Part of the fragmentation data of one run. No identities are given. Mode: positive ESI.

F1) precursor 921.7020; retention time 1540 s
peak 921.7031 / 100

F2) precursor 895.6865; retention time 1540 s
peak 90.9769 / 1,
peak 129.9879 / 1,
peak 226.9537 / 1,
peak 265.9624 / 2,
peak 895.6873 / 100

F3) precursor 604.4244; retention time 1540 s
peak 85.9976 / 4,
peak 90.9771 / 5,
peak 129.9876 / 5,
peak 226.9532 / 10,
peak 265.9638 / 25,
peak 604.4250 / 100

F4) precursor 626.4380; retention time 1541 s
peak 626.4377 / 100

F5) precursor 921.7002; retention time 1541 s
peak 639.4477 / 1,
peak 711.4668 / 1,
peak 921.7015 / 100

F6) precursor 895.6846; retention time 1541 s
peak 226.9525 / 2,
peak 265.9631 / 2,
peak 895.6845 / 100

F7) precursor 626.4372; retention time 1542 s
peak 626.4384 / 100

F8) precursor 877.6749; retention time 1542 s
peak 90.9763 / 2,
peak 129.9880 / 1,
peak 226.9528 / 2,
peak 265.9646 / 2,
peak 401.9379 / 1,
peak 877.6761 / 100

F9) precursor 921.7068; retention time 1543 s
peak 639.4481 / 1,
peak 921.7036 / 100

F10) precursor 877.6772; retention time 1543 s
peak 90.9771 / 2,
peak 129.9877 / 2,
peak 226.9521 / 2,
peak 265.9637 / 1,
peak 877.6773 / 100

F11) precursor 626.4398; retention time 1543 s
peak 626.4382 / 100

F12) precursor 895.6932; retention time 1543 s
peak 129.9882 / 2,
peak 226.9536 / 2,
peak 265.9636 / 2,
peak 893.6492 / 2,
peak 895.6873 / 100

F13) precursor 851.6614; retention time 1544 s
peak 90.9768 / 3,
peak 129.9882 / 3,
peak 226.9531 / 3,
peak 265.9644 / 8,
peak 626.4372 / 3,
peak 626.9417 / 4,
peak 851.6616 / 100

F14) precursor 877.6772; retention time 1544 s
peak 90.9776 / 1,
peak 129.9890 / 1,
peak 226.9523 / 1,
peak 265.9646 / 1,
peak 401.9401 / 1,
peak 430.9165 / 1,
peak 877.6772 / 100

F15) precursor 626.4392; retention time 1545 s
peak 626.4388 / 100

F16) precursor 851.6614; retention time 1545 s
peak 90.9770 / 2,
peak 129.9881 / 2,
peak 226.9533 / 4,
peak 265.9630 / 5,
peak 626.4387 / 4,
peak 626.9402 / 3,
peak 851.6614 / 100

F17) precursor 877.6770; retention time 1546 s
peak 265.9630 / 1,
peak 877.6766 / 100

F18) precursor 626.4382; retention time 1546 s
peak 626.4394 / 100

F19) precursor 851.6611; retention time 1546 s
peak 90.9764 / 2,
peak 129.9882 / 2,
peak 226.9525 / 3,
peak 265.9641 / 5,
peak 626.4387 / 3,
peak 626.9394 / 2,
peak 648.4521 / 1,
peak 851.6615 / 100

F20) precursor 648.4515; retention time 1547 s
peak 309.2803 / 1,
peak 613.4281 / 3,
peak 613.9344 / 2,
peak 648.4523 / 100

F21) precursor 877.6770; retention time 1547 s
peak 90.9773 / 1,
peak 226.9532 / 1,
peak 877.6771 / 100

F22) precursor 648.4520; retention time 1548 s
peak 309.2808 / 1,
peak 613.4323 / 1,
peak 613.9313 / 1,
peak 648.4520 / 100

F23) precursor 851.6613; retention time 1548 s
peak 90.9774 / 2,
peak 129.9879 / 2,
peak 226.9522 / 3,
peak 265.9630 / 4,
peak 648.4511 / 2,
peak 648.9562 / 2,
peak 851.6611 / 100

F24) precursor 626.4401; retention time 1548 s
peak 626.4385 / 100,
peak 626.9399 / 70

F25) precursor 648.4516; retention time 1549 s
peak 309.2803 / 2,
peak 648.4522 / 100

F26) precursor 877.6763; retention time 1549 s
peak 90.9769 / 1,
peak 129.9884 / 1,
peak 265.9626 / 1,
peak 877.6763 / 100

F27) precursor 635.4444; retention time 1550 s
peak 90.9770 / 10,
peak 226.9527 / 28,
peak 362.9283 / 4,
peak 633.4517 / 4,
peak 635.4443 / 100

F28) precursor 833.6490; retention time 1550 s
peak 648.4534 / 3,
peak 831.5920 / 10,
peak 833.6511 / 100

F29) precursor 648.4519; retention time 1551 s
peak 309.2798 / 2,
peak 648.4526 / 100

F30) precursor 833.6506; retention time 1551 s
peak 648.4507 / 4,
peak 831.5923 / 8,
peak 833.6501 / 100

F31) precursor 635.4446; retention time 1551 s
peak 90.9771 / 6,
peak 226.9524 / 17,
peak 362.9284 / 3,
peak 633.4499 / 3,
peak 635.4431 / 100

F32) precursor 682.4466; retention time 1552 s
peak 265.9635 / 6,
peak 304.9745 / 8,
peak 648.4516 / 100,
peak 648.9531 / 82,
peak 649.4552 / 37,
peak 649.9547 / 8

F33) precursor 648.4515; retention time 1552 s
peak 309.2804 / 2,
peak 648.4517 / 100

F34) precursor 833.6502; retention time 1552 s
peak 648.4521 / 1,
peak 648.9550 / 1,
peak 831.5925 / 6,
peak 833.6500 / 100

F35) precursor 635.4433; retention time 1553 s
peak 90.9772 / 5,
peak 226.9527 / 10,
peak 362.9281 / 2,
peak 633.4463 / 1,
peak 635.4441 / 100

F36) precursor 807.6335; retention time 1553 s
peak 90.9769 / 3,
peak 226.9524 / 9,
peak 265.9634 / 12,
peak 401.9371 / 5,
peak 635.4449 / 5,
peak 635.9479 / 3,
peak 648.4502 / 4,
peak 670.4612 / 3,
peak 807.6334 / 100

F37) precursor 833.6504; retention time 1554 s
peak 648.4517 / 1,
peak 831.5926 / 4,
peak 833.6495 / 100

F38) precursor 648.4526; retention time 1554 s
peak 309.2804 / 2,
peak 648.4515 / 100

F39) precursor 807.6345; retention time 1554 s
peak 129.9880 / 3,
peak 226.9522 / 5,
peak 265.9629 / 8,
peak 401.9395 / 3,
peak 635.4410 / 3,
peak 670.4618 / 3,
peak 670.9678 / 3,
peak 807.6334 / 100

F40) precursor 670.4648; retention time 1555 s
peak 226.9518 / 2,
peak 265.9628 / 3,
peak 309.2798 / 2,
peak 635.4423 / 4,
peak 635.9414 / 3,
peak 670.4639 / 100

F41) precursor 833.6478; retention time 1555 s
peak 648.4509 / 1,
peak 831.5908 / 4,
peak 833.6492 / 100

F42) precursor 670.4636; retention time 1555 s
peak 129.9876 / 1,
peak 226.9521 / 1,
peak 265.9629 / 2,
peak 309.2781 / 2,
peak 635.4412 / 2,
peak 635.9451 / 1,
peak 670.4641 / 100

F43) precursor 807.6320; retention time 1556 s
peak 90.9769 / 4,
peak 226.9523 / 4,
peak 265.9639 / 6,
peak 401.9384 / 2,
peak 670.4645 / 8,
peak 670.9675 / 5,
peak 671.4689 / 2,
peak 807.6343 / 100

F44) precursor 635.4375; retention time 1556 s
peak 90.9770 / 8,
peak 226.9522 / 19,
peak 362.9278 / 5,
peak 633.4501 / 8,
peak 635.4434 / 100

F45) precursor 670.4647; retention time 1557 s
peak 226.9523 / 1,
peak 265.9638 / 1,
peak 309.2801 / 3,
peak 310.2842 / 1,
peak 670.4638 / 100

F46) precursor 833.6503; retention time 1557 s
peak 801.5392 / 1,
peak 802.0372 / 1,
peak 831.5928 / 4,
peak 833.6494 / 100

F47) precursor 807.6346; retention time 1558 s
peak 129.9884 / 4,
peak 226.9527 / 8,
peak 265.9630 / 6,
peak 670.4634 / 22,
peak 670.9643 / 17,
peak 671.4675 / 12,
peak 807.6332 / 100

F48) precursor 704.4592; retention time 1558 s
peak 90.9773 / 5,
peak 226.9526 / 9,
peak 362.9277 / 4,
peak 670.4650 / 100,
peak 670.9653 / 80,
peak 671.4680 / 33,
peak 671.9692 / 13

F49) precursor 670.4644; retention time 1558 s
peak 265.9637 / 1,
peak 309.2806 / 3,
peak 310.2833 / 1,
peak 670.4645 / 100

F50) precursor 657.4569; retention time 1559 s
peak 655.4575 / 5,
peak 657.4574 / 100

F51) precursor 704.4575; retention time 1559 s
peak 90.9769 / 4,
peak 226.9515 / 5,
peak 362.9280 / 5,
peak 670.4650 / 100,
peak 670.9677 / 85,
peak 671.4691 / 33,
peak 671.9700 / 10

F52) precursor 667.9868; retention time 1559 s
peak 309.2800 / 100,
peak 310.2831 / 18

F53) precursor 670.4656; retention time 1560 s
peak 265.9641 / 1,
peak 309.2804 / 2,
peak 310.2820 / 1,
peak 670.4647 / 100

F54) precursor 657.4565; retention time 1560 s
peak 283.2639 / 2,
peak 655.4559 / 5,
peak 657.4567 / 100

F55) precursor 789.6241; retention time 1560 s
peak 670.4632 / 11,
peak 670.9654 / 15,
peak 671.4669 / 4,
peak 787.6290 / 5,
peak 789.6234 / 100

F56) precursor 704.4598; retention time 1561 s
peak 90.9771 / 4,
peak 226.9538 / 6,
peak 362.9283 / 5,
peak 670.4649 / 100,
peak 670.9667 / 73,
peak 671.4669 / 30,
peak 671.9694 / 11,
peak 672.4722 / 3

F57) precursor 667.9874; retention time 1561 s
peak 121.1014 / 6,
peak 309.2799 / 100,
peak 310.2827 / 20

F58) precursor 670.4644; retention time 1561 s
peak 226.9525 / 1,
peak 265.9626 / 1,
peak 309.2804 / 3,
peak 310.2841 / 1,
peak 670.4648 / 100

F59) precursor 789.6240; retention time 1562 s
peak 129.9886 / 2,
peak 670.4647 / 7,
peak 670.9683 / 4,
peak 671.4662 / 2,
peak 789.6240 / 100

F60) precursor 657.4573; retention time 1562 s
peak 655.4603 / 2,
peak 657.4562 / 100

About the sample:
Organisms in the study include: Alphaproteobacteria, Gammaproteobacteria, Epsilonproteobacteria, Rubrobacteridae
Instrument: maXis
Study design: Sixty difficult-to-grow marine and terrestrial bacterial strains from four phyla were cultivated and their intracellular metabolomes profiled by LC-MS/MS. The aim was to compare metabolic potential across strains and phyla and pre-select promising producers of novel natural products. The design has one extract per strain and no treatment groups.
Method: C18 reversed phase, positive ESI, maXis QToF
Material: bacterial cells
Extract: acetone extract of biomass
Data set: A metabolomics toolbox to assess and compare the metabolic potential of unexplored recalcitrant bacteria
